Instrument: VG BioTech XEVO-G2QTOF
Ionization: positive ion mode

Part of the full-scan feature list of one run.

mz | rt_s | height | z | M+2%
349.958 | 115 | 3.0e2 | - | -
215.970 | 115 | 2.7e2 | - | -
245.008 | 115 | 2.5e2 | - | -
158.080 | 115 | 2.4e2 | - | -
305.969 | 115 | 2.0e2 | - | -
139.035 | 115 | 2.0e2 | - | -
98.983 | 115 | 1.7e2 | - | -
283.128 | 115 | 1.5e2 | - | -
256.154 | 116 | 6.8e2 | - | -
153.019 | 116 | 5.6e2 | - | -
189.036 | 116 | 3.2e2 | - | -
294.121 | 116 | 2.9e2 | - | -
200.129 | 116 | 2.5e2 | - | -
83.013 | 116 | 2.2e2 | - | -
277.971 | 116 | 2.2e2 | - | -
462.651 | 116 | 1.4e2 | - | -
193.096 | 116 | 1.4e2 | - | -
246.100 | 116 | 1.4e2 | - | -
138.054 | 117 | 7.1e2 | - | -
229.154 | 117 | 5.7e2 | - | -
130.967 | 117 | 5.7e2 | - | -
128.949 | 117 | 3.4e2 | - | -
157.048 | 117 | 1.4e2 | - | -
256.998 | 117 | 1.4e2 | - | -
140.072 | 117 | 1.3e2 | - | -
375.176 | 119 | 5.4e2 | - | -
189.042 | 119 | 4.5e2 | - | -
145.049 | 119 | 4.0e2 | - | -
140.034 | 119 | 3.4e2 | - | -
128.951 | 119 | 3.2e2 | - | -
183.068 | 119 | 2.2e2 | - | -
129.054 | 119 | 2.0e2 | - | -
171.991 | 119 | 1.9e2 | - | -
637.225 | 119 | 1.6e2 | - | -
147.029 | 119 | 1.3e2 | - | -
197.079 | 119 | 6.6e2 | - | -
273.110 | 119 | 3.3e2 | - | -
170.080 | 119 | 3.1e2 | - | -
150.055 | 120 | 6.2e2 | - | -
166.085 | 120 | 4.4e2 | - | -
186.072 | 120 | 2.2e2 | - | -
186.957 | 120 | 2.1e2 | - | -
137.059 | 120 | 2.0e2 | - | -
171.114 | 120 | 1.3e2 | - | -
142.088 | 120 | 1.3e2 | - | -
211.059 | 121 | 3.6e2 | - | -
552.177 | 121 | 3.4e2 | - | -
184.062 | 121 | 3.2e2 | - | -
208.068 | 121 | 2.9e2 | - | -
148.062 | 121 | 1.9e2 | - | -
208.057 | 121 | 1.6e2 | - | -
131.069 | 121 | 1.5e2 | - | -
176.089 | 121 | 3.4e2 | - | -
410.157 | 121 | 3.4e2 | - | -
355.103 | 121 | 2.9e2 | - | -
153.128 | 121 | 1.3e2 | - | -
230.103 | 122 | 5.9e2 | - | -
481.108 | 122 | 4.5e2 | - | -
163.088 | 122 | 3.0e2 | - | -
99.081 | 122 | 2.9e2 | - | -
120.082 | 122 | 2.0e2 | - | -
212.089 | 122 | 1.9e2 | - | -
210.097 | 122 | 1.5e2 | - | -
304.151 | 123 | 3.1e2 | - | -
353.133 | 123 | 2.5e2 | - | -
335.119 | 123 | 2.1e2 | - | -
455.652 | 123 | 1.8e2 | - | -
101.025 | 123 | 1.7e2 | - | -
85.028 | 123 | 1.6e2 | - | -
354.115 | 123 | 1.3e2 | - | -
432.226 | 124 | 7.4e2 | - | -
101.021 | 124 | 3.7e2 | - | -
127.039 | 124 | 3.6e2 | - | -
229.110 | 124 | 2.4e2 | - | -
193.071 | 124 | 1.7e2 | - | -
130.008 | 124 | 1.7e2 | - | -
237.088 | 124 | 6.2e2 | - | -
303.092 | 124 | 4.1e2 | - | -
209.093 | 124 | 3.9e2 | - | -
318.042 | 124 | 2.9e2 | - | -
146.059 | 124 | 2.5e2 | - | -
153.041 | 124 | 2.3e2 | - | -
384.159 | 124 | 1.9e2 | - | -
206.100 | 125 | 5.7e2 | - | -
158.000 | 125 | 3.9e2 | - | -
144.070 | 125 | 2.0e2 | - | -
113.960 | 125 | 1.6e2 | - | -
215.140 | 125 | 1.4e2 | - | -
147.930 | 125 | 1.4e2 | - | -
180.087 | 127 | 6.0e2 | - | -
454.647 | 127 | 4.9e2 | - | -
195.112 | 127 | 2.4e2 | - | -
110.020 | 127 | 2.3e2 | - | -
343.136 | 127 | 2.1e2 | - | -
425.153 | 127 | 1.8e2 | - | -
538.132 | 127 | 1.7e2 | - | -
190.045 | 127 | 1.5e2 | - | -
114.972 | 127 | 1.3e2 | - | -
606.238 | 127 | 8.6e2 | 1 | -
180.090 | 127 | 5.3e2 | - | -
153.055 | 127 | 4.3e2 | - | -
352.233 | 127 | 3.0e2 | - | -
206.119 | 127 | 1.7e2 | - | -
273.111 | 128 | 2.7e2 | - | -
195.065 | 128 | 2.7e2 | - | -
300.137 | 128 | 1.6e2 | - | -
355.093 | 128 | 1.3e2 | - | -
199.061 | 129 | 3.6e2 | - | -
286.140 | 129 | 2.4e2 | - | -
300.147 | 129 | 2.3e2 | - | -
380.217 | 130 | 1.5e2 | - | -
256.998 | 130 | 1.4e2 | - | -
190.051 | 130 | 1.3e2 | - | -
190.106 | 130 | 4.7e2 | - | -
411.063 | 130 | 1.9e2 | - | -
304.163 | 131 | 6.5e2 | - | -
370.245 | 131 | 4.8e2 | - | -
443.159 | 131 | 2.6e2 | - | -
364.136 | 131 | 2.3e2 | - | -
113.059 | 131 | 1.6e2 | - | -
619.222 | 131 | 1.6e2 | - | -
263.098 | 131 | 2.1e2 | - | -
143.033 | 132 | 4.0e2 | - | -
355.105 | 132 | 2.7e2 | - | -
193.072 | 132 | 2.6e2 | - | -
265.118 | 132 | 2.6e2 | - | -
157.052 | 132 | 1.3e2 | - | -
158.082 | 132 | 8.2e2 | - | -
200.127 | 132 | 4.8e2 | - | -
247.128 | 132 | 3.2e2 | - | -
394.049 | 132 | 1.7e2 | - | -
129.056 | 132 | 1.5e2 | - | -
178.050 | 133 | 5.5e2 | - | -
283.129 | 133 | 2.4e2 | - | -
157.050 | 133 | 2.1e2 | - | -
116.072 | 133 | 1.8e2 | - | -
217.034 | 133 | 1.6e2 | - | -
251.103 | 135 | 1.8e2 | - | -
148.060 | 135 | 1.6e2 | - | -
167.070 | 136 | 7.8e2 | - | -
193.069 | 136 | 1.8e2 | - | -
169.980 | 136 | 1.6e2 | - | -
135.045 | 136 | 1.5e2 | - | -
183.064 | 137 | 7.1e2 | - | -
237.087 | 137 | 6.7e2 | - | -
202.947 | 137 | 3.7e2 | - | -
103.053 | 137 | 3.5e2 | - | -
107.048 | 137 | 3.1e2 | - | -
146.588 | 137 | 2.0e2 | - | -
633.239 | 137 | 2.0e2 | - | -
112.112 | 137 | 1.7e2 | - | -
171.026 | 137 | 1.7e2 | - | -
307.168 | 138 | 5.2e2 | - | -
453.635 | 138 | 4.6e2 | - | -
129.139 | 138 | 4.6e2 | - | -
454.145 | 138 | 3.3e2 | - | -
127.042 | 138 | 1.9e2 | - | -
113.964 | 138 | 1.4e2 | - | -
206.049 | 139 | 8.4e2 | - | -
292.203 | 139 | 7.0e2 | - | -
165.053 | 139 | 5.3e2 | - | -
130.967 | 139 | 4.7e2 | - | -
84.044 | 139 | 4.0e2 | - | -
189.021 | 139 | 3.1e2 | - | -
137.063 | 139 | 2.5e2 | - | -
138.091 | 139 | 1.9e2 | - | -
137.058 | 140 | 3.7e2 | - | -
182.082 | 140 | 2.0e2 | - | -
131.067 | 140 | 1.5e2 | - | -
589.250 | 140 | 1.5e2 | - | -
145.062 | 140 | 1.4e2 | - | -
452.632 | 140 | 1.3e2 | - | -
241.092 | 143 | 8.8e2 | - | -
130.049 | 143 | 8.7e2 | - | -
389.160 | 143 | 7.9e2 | - | -
190.107 | 143 | 4.8e2 | - | -
145.080 | 143 | 4.6e2 | - | -
172.098 | 143 | 3.4e2 | - | -
171.992 | 143 | 2.1e2 | - | -
281.095 | 143 | 1.8e2 | - | -
428.156 | 143 | 1.4e2 | - | -
316.163 | 143 | 1.3e2 | - | -
278.103 | 144 | 8.2e2 | - | -
113.059 | 144 | 6.8e2 | - | -
305.062 | 144 | 3.9e2 | - | -
334.177 | 144 | 2.7e2 | - | -
557.201 | 144 | 2.5e2 | - | -
270.602 | 144 | 2.4e2 | - | -
269.088 | 144 | 1.3e2 | - | -
137.023 | 145 | 8.1e2 | - | -
169.051 | 145 | 4.0e2 | - | -
369.999 | 145 | 3.7e2 | - | -
247.087 | 145 | 2.7e2 | - | -
292.199 | 146 | 7.5e2 | 1 | -
265.120 | 146 | 7.2e2 | - | -
283.131 | 146 | 3.2e2 | - | -
158.081 | 146 | 3.1e2 | - | -
115.086 | 146 | 3.0e2 | - | -
204.102 | 146 | 2.9e2 | - | -
306.066 | 146 | 1.7e2 | - | -
177.055 | 147 | 5.7e2 | - | -
554.198 | 147 | 2.0e2 | - | -
517.168 | 147 | 1.9e2 | - | -
658.147 | 148 | 5.7e2 | - | -
283.165 | 148 | 4.9e2 | - | -
344.174 | 148 | 4.9e2 | - | -
517.149 | 148 | 3.6e2 | - | -
483.176 | 148 | 2.1e2 | - | -
251.108 | 148 | 1.7e2 | - | -
338.147 | 148 | 1.4e2 | - | -
481.205 | 149 | 8.9e2 | - | -
279.107 | 149 | 7.0e2 | - | -
352.224 | 149 | 6.3e2 | - | -
128.950 | 149 | 4.3e2 | - | -
182.985 | 149 | 3.6e2 | - | -
125.568 | 149 | 2.4e2 | - | -
661.194 | 149 | 1.9e2 | - | -
388.650 | 149 | 1.8e2 | - | -
147.045 | 151 | 6.9e2 | - | -
674.156 | 151 | 4.7e2 | - | -
508.183 | 151 | 3.1e2 | - | -
159.028 | 151 | 2.7e2 | - | -
521.216 | 151 | 2.3e2 | - | -
112.015 | 151 | 1.3e2 | - | -
111.021 | 152 | 2.7e2 | - | -
692.176 | 152 | 1.6e2 | - | -
308.199 | 153 | 3.2e2 | - | -
402.669 | 153 | 3.1e2 | - | -
661.172 | 153 | 3.0e2 | - | -
169.978 | 153 | 3.0e2 | - | -
147.041 | 153 | 2.8e2 | - | -
635.245 | 153 | 1.3e2 | - | -
658.158 | 153 | 5.0e2 | - | -
232.092 | 153 | 3.2e2 | - | -
347.814 | 153 | 2.7e2 | - | -
234.105 | 153 | 2.3e2 | - | -
110.024 | 153 | 2.0e2 | - | -
338.139 | 153 | 1.9e2 | - | -
121.062 | 154 | 3.8e2 | - | -
387.149 | 154 | 2.2e2 | - | -
659.173 | 154 | 2.1e2 | - | -
155.069 | 154 | 1.9e2 | - | -
263.106 | 154 | 1.8e2 | - | -
146.166 | 154 | 1.8e2 | - | -
204.033 | 155 | 5.4e2 | - | -
660.248 | 155 | 3.2e2 | - | -
335.111 | 155 | 3.1e2 | - | -
344.195 | 155 | 3.0e2 | - | -
171.065 | 155 | 2.8e2 | - | -
387.138 | 155 | 1.8e2 | - | -
449.168 | 155 | 1.8e2 | - | -
130.009 | 155 | 1.6e2 | - | -
248.092 | 155 | 2.6e2 | - | -
342.207 | 155 | 2.4e2 | - | -
474.180 | 155 | 2.1e2 | - | -
348.146 | 155 | 1.8e2 | - | -
347.137 | 155 | 1.5e2 | - | -
605.230 | 156 | 3.7e2 | - | -
153.054 | 156 | 3.0e2 | - | -
113.964 | 156 | 2.1e2 | - | -
156.965 | 156 | 1.8e2 | - | -
303.131 | 156 | 1.7e2 | - | -
138.090 | 156 | 1.3e2 | - | -
186.955 | 156 | 2.5e2 | - | -
517.140 | 156 | 2.3e2 | - | -
483.183 | 156 | 2.0e2 | - | -
168.067 | 156 | 2.0e2 | - | -
127.038 | 156 | 1.3e2 | - | -
418.160 | 157 | 6.5e2 | - | -
455.148 | 157 | 4.5e2 | - | -
454.140 | 157 | 3.9e2 | - | -
110.020 | 157 | 3.3e2 | - | -
604.221 | 157 | 2.6e2 | - | -
115.076 | 157 | 2.5e2 | - | -
375.183 | 157 | 2.3e2 | - | -
483.672 | 157 | 1.6e2 | - | -
130.965 | 158 | 4.7e2 | - | -
166.090 | 158 | 2.9e2 | - | -
148.063 | 158 | 1.9e2 | - | -
153.092 | 158 | 1.8e2 | - | -
564.191 | 158 | 1.5e2 | - | -
370.471 | 158 | 1.4e2 | - | -
229.155 | 159 | 8.7e2 | 1 | -
182.117 | 159 | 3.9e2 | - | -
158.003 | 159 | 3.4e2 | - | -
166.086 | 159 | 2.9e2 | - | -
453.651 | 159 | 2.4e2 | - | -
705.168 | 159 | 2.1e2 | - | -
517.126 | 159 | 2.0e2 | - | -
438.139 | 159 | 1.9e2 | - | -
659.163 | 159 | 1.4e2 | - | -
603.218 | 159 | 7.1e2 | - | -
402.663 | 159 | 4.1e2 | - | -
116.069 | 159 | 2.6e2 | - | -
193.072 | 159 | 1.8e2 | - | -
450.049 | 159 | 1.6e2 | - | -
101.096 | 159 | 1.4e2 | - | -
151.075 | 160 | 8.8e2 | - | -
391.040 | 160 | 2.0e2 | - | -
351.070 | 160 | 1.6e2 | - | -
708.179 | 160 | 1.4e2 | - | -
175.059 | 160 | 1.3e2 | - | -
325.099 | 161 | 6.1e2 | - | -
176.106 | 161 | 5.8e2 | - | -
335.075 | 161 | 2.9e2 | - | -
286.155 | 161 | 2.6e2 | - | -
307.084 | 161 | 2.4e2 | - | -
139.038 | 161 | 2.3e2 | - | -
762.115 | 162 | 4.9e2 | - | -
499.116 | 162 | 4.7e2 | - | -
409.020 | 162 | 2.8e2 | - | -
135.043 | 162 | 2.7e2 | - | -
147.043 | 162 | 1.8e2 | - | -
351.150 | 163 | 5.0e2 | - | -
157.048 | 163 | 3.4e2 | - | -
486.227 | 163 | 2.4e2 | - | -
500.234 | 163 | 2.3e2 | - | -
153.129 | 163 | 1.8e2 | - | -
483.175 | 166 | 3.0e2 | - | -
223.144 | 166 | 2.9e2 | - | -
659.153 | 167 | 5.7e2 | - | -
692.154 | 167 | 4.3e2 | - | -
121.066 | 167 | 3.1e2 | - | -
364.142 | 167 | 2.0e2 | - | -
602.208 | 167 | 2.0e2 | - | -
658.147 | 168 | 6.5e2 | - | -
674.145 | 168 | 5.7e2 | - | -
132.081 | 168 | 4.8e2 | - | -
144.084 | 168 | 1.8e2 | - | -
492.202 | 168 | 1.5e2 | - | -
221.089 | 168 | 1.4e2 | - | -
674.153 | 170 | 6.4e2 | - | -
120.057 | 170 | 6.1e2 | - | -
658.174 | 170 | 4.0e2 | - | -
490.179 | 171 | 3.5e2 | - | -
107.085 | 171 | 1.4e2 | - | -
158.082 | 172 | 8.2e2 | - | -
387.638 | 172 | 2.1e2 | - | -
692.169 | 174 | 3.6e2 | 1 | -
692.194 | 174 | 2.4e2 | - | -
181.082 | 174 | 1.6e2 | - | -
387.144 | 175 | 7.2e2 | 2 | -
388.157 | 175 | 2.6e2 | - | -
707.178 | 175 | 2.5e2 | - | -
186.956 | 175 | 2.1e2 | - | -
454.148 | 175 | 1.9e2 | - | -
454.650 | 176 | 6.4e2 | 1 | -
147.078 | 176 | 1.6e2 | - | -
151.035 | 176 | 1.6e2 | - | -
402.645 | 176 | 1.4e2 | - | -
364.149 | 176 | 1.3e2 | - | -
183.066 | 177 | 8.6e2 | - | -
325.094 | 177 | 6.2e2 | - | -
388.150 | 177 | 3.7e2 | - | -
514.190 | 177 | 3.6e2 | - | -
388.653 | 177 | 3.3e2 | - | -
158.003 | 177 | 3.3e2 | - | -
453.639 | 177 | 3.0e2 | - | -
709.213 | 177 | 2.6e2 | - | -
532.189 | 177 | 2.3e2 | - | -
171.991 | 177 | 1.9e2 | - | -
182.984 | 178 | 2.9e2 | - | -
438.144 | 178 | 1.3e2 | - | -
490.172 | 178 | 4.8e2 | - | -
491.186 | 178 | 2.4e2 | - | -
603.239 | 178 | 2.0e2 | - | -
213.112 | 178 | 1.8e2 | - | -
823.331 | 178 | 1.6e2 | - | -
360.121 | 178 | 1.5e2 | - | -
603.213 | 179 | 3.1e2 | - | -
426.141 | 179 | 1.6e2 | - | -
483.183 | 179 | 1.3e2 | - | -
153.053 | 180 | 4.3e2 | - | -
139.038 | 180 | 3.0e2 | - | -
113.963 | 180 | 2.0e2 | - | -
202.948 | 180 | 1.8e2 | - | -
130.158 | 182 | 4.5e2 | - | -
151.075 | 182 | 3.3e2 | - | -
389.154 | 182 | 3.1e2 | - | -
674.132 | 182 | 1.4e2 | - | -
472.243 | 182 | 7.5e2 | - | -
502.260 | 182 | 4.9e2 | - | -
854.337 | 182 | 4.9e2 | 1 | -
207.101 | 182 | 2.9e2 | - | -
841.324 | 182 | 2.6e2 | - | -
601.200 | 182 | 2.3e2 | - | -
388.662 | 182 | 2.2e2 | - | -
138.056 | 182 | 2.1e2 | - | -
509.178 | 182 | 1.6e2 | - | -
824.324 | 182 | 1.4e2 | - | -
309.093 | 183 | 8.3e2 | - | -
120.045 | 183 | 3.1e2 | - | -
89.507 | 183 | 1.5e2 | - | -
506.200 | 185 | 7.4e2 | - | -
515.119 | 185 | 5.7e2 | - | -
543.131 | 185 | 4.4e2 | - | -
708.185 | 185 | 2.7e2 | - | -
173.129 | 185 | 2.5e2 | - | -
822.295 | 185 | 2.3e2 | - | -
747.137 | 185 | 2.2e2 | - | -
